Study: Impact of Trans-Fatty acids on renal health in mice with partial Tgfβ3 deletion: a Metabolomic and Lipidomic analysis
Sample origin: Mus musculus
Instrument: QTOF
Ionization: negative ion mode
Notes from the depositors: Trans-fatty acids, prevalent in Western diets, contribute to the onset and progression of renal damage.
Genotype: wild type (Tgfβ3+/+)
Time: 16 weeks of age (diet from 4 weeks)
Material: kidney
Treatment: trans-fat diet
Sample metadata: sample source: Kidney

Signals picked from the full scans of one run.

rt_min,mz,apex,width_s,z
28.21,144.870,1.4e3,530,-
28.21,311.962,1.0e3,20,-
28.22,342.851,1.5e3,34,-
28.22,372.899,1.2e3,11,-
28.24,188.938,2.1e3,10,-
28.24,291.884,1.5e3,38,-
28.24,470.840,1.1e3,38,-
28.26,550.798,1.4e3,656,-
28.26,129.976,1.0e3,55,-
28.27,404.853,1.5e3,28,-
28.27,792.953,1.0e3,23,-
28.29,888.938,1.3e3,395,-
28.29,448.975,1.1e3,19,-
28.31,225.915,1.2e3,118,-
28.31,236.944,1.1e3,6,-
28.31,924.937,1.1e3,22,-
28.31,352.925,9.8e2,12,-
28.31,124.933,9.7e2,38,-
28.32,276.898,1.4e3,45,-
28.32,96.939,1.3e3,166,-
28.32,262.911,1.1e3,26,-
28.32,439.810,1.0e3,11,-
28.32,377.948,9.8e2,15,-
28.32,303.861,9.7e2,24,-
28.34,56.964,1.3e3,16,-
28.34,386.983,1.1e3,15,-
28.36,248.883,1.9e3,444,-
28.37,116.986,1.2e3,26,-
28.37,351.906,1.2e3,95,-
28.37,365.889,1.2e3,31,-
28.37,121.029,1.1e3,23,-
28.41,128.932,1.1e3,20,-
28.42,319.890,1.2e3,211,-
28.42,329.958,1.2e3,91,-
28.42,278.906,9.8e2,59,-
28.44,390.875,1.1e3,18,-
28.44,290.933,1.0e3,43,-
28.46,353.857,2.1e3,718,1
28.46,296.990,1.4e3,326,-
28.46,376.950,1.1e3,50,-
